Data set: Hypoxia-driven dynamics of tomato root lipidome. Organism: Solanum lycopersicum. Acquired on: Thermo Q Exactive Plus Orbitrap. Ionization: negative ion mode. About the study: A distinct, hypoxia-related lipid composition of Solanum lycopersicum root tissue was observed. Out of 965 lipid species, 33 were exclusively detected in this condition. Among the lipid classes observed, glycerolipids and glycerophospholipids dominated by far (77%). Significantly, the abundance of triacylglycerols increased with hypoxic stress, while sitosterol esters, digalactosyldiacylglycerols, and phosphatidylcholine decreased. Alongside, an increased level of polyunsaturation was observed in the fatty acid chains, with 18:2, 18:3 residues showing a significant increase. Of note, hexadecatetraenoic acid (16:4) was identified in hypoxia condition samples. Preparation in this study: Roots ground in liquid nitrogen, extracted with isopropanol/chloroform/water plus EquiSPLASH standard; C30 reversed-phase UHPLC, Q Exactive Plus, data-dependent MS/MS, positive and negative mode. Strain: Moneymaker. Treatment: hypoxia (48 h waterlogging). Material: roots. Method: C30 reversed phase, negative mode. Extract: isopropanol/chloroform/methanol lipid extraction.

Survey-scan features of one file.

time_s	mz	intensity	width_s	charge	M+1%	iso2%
741	134.8934	3.3e5	19	-	-	-
741	131.9144	2.0e5	37	-	-	-
741	342.8549	1.7e5	15	-	-	-
741	303.8984	1.6e5	15	1	33	-
741	162.8924	1.5e5	19	-	-	-
741	160.9173	1.2e5	21	-	-	-
741	213.9102	1.2e5	15	-	-	-
741	118.9351	1.2e5	34	-	-	-
741	180.9725	1.0e5	20	-	-	-
741	812.5450	9.5e4	18	-	-	-
741	159.0393	7.7e4	32	-	-	-
741	206.8826	7.4e4	18	-	-	-
741	332.8265	7.1e4	10	-	-	-
741	578.4186	6.4e4	11	1	45	-
741	201.8584	6.4e4	11	-	-	-
741	643.4395	5.9e4	15	-	-	-
741	119.9230	5.8e4	16	-	-	-
741	158.9897	5.0e4	21	-	-	-
743	121.0281	3.1e5	299	-	-	-
743	693.4729	1.4e5	6	1	39	-
743	728.4794	9.4e4	13	1	64	-
743	644.1808	8.5e4	18	1	43	-
743	614.5007	8.5e4	11	1	41	-
743	112.9896	6.7e4	21	-	-	-
743	216.8533	6.6e4	19	-	-	-
743	204.8819	5.7e4	19	-	-	-
743	340.8594	5.7e4	15	-	-	-
745	750.5064	2.7e5	9	1	36	21
745	705.4714	1.8e5	14	1	40	-
745	112.9800	1.7e5	6	-	-	-
745	602.4826	1.7e5	15	1	35	-
745	682.4874	1.1e5	13	-	-	-
745	798.5287	6.6e4	21	1	61	-
746	112.9976	6.9e4	21	-	-	-
746	743.4870	5.7e4	11	-	-	-
746	248.9603	5.4e4	18	-	-	-
748	577.4467	9.9e4	14	1	38	-
752	791.5545	5.3e4	13	-	-	-
756	825.7894	6.0e4	9	1	51	-
756	816.5312	5.2e4	15	-	-	-
758	754.5033	8.6e4	14	1	43	-
758	112.9977	6.1e4	4	-	-	-
758	772.5153	7.5e4	7	-	-	-
759	975.4903	8.7e4	16	-	-	-
759	766.5440	7.2e4	17	-	-	-
761	719.4872	2.7e5	15	1	45	12
762	741.4715	1.8e5	23	-	-	-
762	947.5941	1.7e5	8	1	56	-
762	889.5301	1.6e5	8	1	39	-
764	116.9195	4.5e5	14	-	-	-
764	856.5248	1.2e5	8	1	61	-
764	935.5191	1.0e5	6	1	67	-
764	791.5305	7.0e4	8	1	46	-
766	578.4190	1.4e5	8	1	25	-
766	112.9976	6.4e4	10	-	-	-
766	106.6235	5.0e4	9	-	-	-
767	145.0494	3.5e5	30	-	-	-
767	715.4558	9.5e4	19	1	40	-
767	742.4760	8.1e4	19	1	31	-
767	767.4876	6.4e4	13	-	-	-
769	112.9798	1.1e5	17	-	-	-
770	760.5581	1.0e5	13	1	50	-
772	859.5341	4.4e5	14	1	45	15
772	726.5505	3.1e5	13	1	44	10
772	814.5607	1.9e5	13	1	47	-
772	657.4501	9.2e4	22	-	-	-
774	767.5316	2.6e5	11	1	48	13
774	762.5300	1.0e5	14	1	69	41
774	497.3463	7.8e4	9	-	-	-
774	437.2057	5.0e4	12	-	-	-
775	674.4766	5.1e4	12	-	-	-
777	117.9349	3.8e5	32	-	-	-
777	145.9224	3.5e5	35	1	10	-
777	113.9248	2.9e5	43	-	-	-
777	429.3583	1.4e5	12	1	38	-
777	112.9803	1.1e5	21	-	-	-
777	193.0862	6.0e4	28	-	-	-
777	342.8549	5.8e4	14	-	-	-
777	341.8573	5.4e4	14	-	-	-
778	951.2341	5.5e5	17	1	84	72
778	212.9102	2.8e5	12	-	-	-
778	258.9007	1.9e5	8	-	-	-
778	114.9327	1.7e5	42	-	-	-
778	313.0785	9.5e4	8	-	-	-
778	239.0594	9.5e4	16	-	-	-
778	200.8582	9.4e4	8	-	-	-
778	112.9446	9.2e4	21	-	-	-
778	643.1782	8.6e4	8	-	-	-
778	483.2782	6.2e4	8	-	-	-
778	165.0399	6.0e4	17	-	-	-
778	160.9173	5.5e4	19	-	-	-
778	209.8492	5.1e4	6	-	-	-
778	597.1889	5.0e4	16	1	38	-
778	158.9689	5.0e4	14	-	-	-
780	134.8934	5.4e5	8	-	-	-
780	136.8904	1.8e5	8	-	-	-
780	135.8936	6.3e4	8	-	-	-
780	212.8490	5.5e4	10	-	-	-
780	206.8501	5.0e4	8	-	-	-
781	846.4304	7.6e4	18	-	-	-
783	838.4340	9.1e4	14	1	48	-
783	604.4949	8.5e4	8	1	58	-
784	772.5134	7.2e4	8	1	38	-
784	384.2626	6.5e4	73	-	-	-
784	797.6140	5.5e4	9	-	-	-
786	561.5231	1.6e5	10	1	30	-
787	707.4865	1.5e5	10	1	42	-
787	738.4528	1.2e5	14	-	-	-
787	830.5696	7.8e4	19	1	33	-
787	577.4471	6.2e4	10	1	52	-
789	760.5573	2.1e5	12	1	38	16
789	886.4390	5.7e4	18	-	-	-
790	831.5300	1.3e5	12	1	77	-
790	737.8430	5.7e4	8	-	-	-
790	184.6283	5.0e4	14	-	-	-
790	845.4275	1.5e5	18	-	-	-
790	852.5752	9.3e4	15	1	55	-
790	739.1626	6.9e4	12	1	49	-
790	112.9977	6.6e4	23	-	-	-
790	737.8689	5.3e4	12	1	59	-
791	887.4383	1.0e5	17	1	55	-
792	116.9195	4.5e5	14	-	-	-
792	767.5307	1.2e5	8	1	32	-
794	598.5055	4.7e5	11	1	36	7
795	781.6317	7.6e4	9	-	-	-
795	843.5295	6.8e4	6	1	42	-
795	822.5659	6.7e4	10	1	52	-
795	628.4982	5.4e4	7	-	-	-
796	666.4923	1.1e5	7	1	44	-
796	112.9976	7.6e4	6	-	-	-
798	692.5584	5.3e4	7	-	-	-
799	756.5184	2.4e5	12	1	39	14
799	771.5183	2.3e5	12	-	-	-
799	596.4896	1.8e5	14	1	37	-
799	664.4772	1.4e5	9	1	53	-
799	112.9799	1.0e5	10	-	-	-
799	710.4654	7.2e4	11	1	45	-
799	688.4923	7.2e4	14	1	36	-
801	117.9349	3.5e5	7	-	-	-
803	733.5027	5.9e4	16	1	33	-
804	707.4870	1.6e5	14	1	53	-
804	768.5175	8.2e4	14	-	-	-
806	835.5582	1.3e5	12	1	60	-
807	112.9795	1.2e5	12	-	-	-
807	824.5481	1.0e5	14	1	51	-
808	859.5342	4.3e5	12	1	52	18
808	756.5631	2.8e5	11	1	46	14
808	146.9224	2.8e5	102	-	-	-
808	340.2362	2.0e5	71	-	-	-
810	776.5447	3.8e5	14	1	46	10
810	870.5401	6.8e4	11	1	60	-
812	683.4657	2.9e5	22	-	-	-
812	798.5286	1.8e5	12	1	46	-
812	111.0074	5.5e4	81	-	-	-
813	639.4480	1.7e5	11	1	32	-
813	127.0387	1.1e5	62	-	-	-
813	181.0861	9.9e4	899	-	-	-
813	680.4873	8.1e4	11	1	36	-
813	190.9204	5.0e4	24	-	-	-
815	112.9460	1.3e5	11	-	-	-
815	781.5475	9.8e4	16	1	54	-
815	188.8869	9.2e4	36	-	-	-
817	772.5134	4.2e5	13	1	37	10
817	739.5405	2.8e5	10	-	-	-
817	786.5736	2.4e5	13	1	50	15
817	220.8770	1.9e5	47	-	-	-
817	112.9802	1.8e5	29	-	-	-
817	684.4691	1.3e5	22	-	-	-
817	873.5496	8.7e4	11	1	44	-
817	112.9895	7.7e4	21	-	-	-
817	136.8904	7.4e4	23	-	-	-
817	623.4530	6.5e4	10	-	-	-
817	484.2497	5.9e4	8	-	-	-
818	131.9143	1.4e5	25	-	-	-
818	158.9675	6.8e4	19	-	-	-
818	101.9227	6.4e4	22	-	-	-
818	145.9255	6.3e4	22	-	-	-
818	115.9148	5.3e4	11	-	-	-
820	764.5231	3.0e5	10	1	41	14
820	114.9327	2.7e5	24	-	-	-
820	793.5143	2.7e5	15	1	42	14
820	112.9446	1.6e5	10	-	-	-
820	653.5112	1.2e5	11	1	43	-
820	134.9206	9.7e4	22	-	-	-
820	218.8774	9.6e4	48	-	-	-
820	709.4817	9.4e4	25	-	-	-
820	160.9173	8.4e4	24	-	-	-
820	118.9351	8.2e4	22	-	-	-
820	158.9087	6.2e4	17	-	-	-
820	407.1686	5.9e4	21	-	-	-
820	340.8594	5.7e4	18	-	-	-
820	213.9102	5.7e4	21	-	-	-
820	115.8794	5.7e4	31	-	-	-
820	206.8826	5.3e4	18	-	-	-
821	784.5135	3.4e5	11	1	46	17
821	142.9278	2.7e5	25	-	-	-
821	117.9177	2.5e5	25	-	-	-
821	231.9313	2.4e5	43	-	-	-
821	219.8781	1.9e5	45	-	-	-
821	130.9277	1.8e5	22	-	-	-
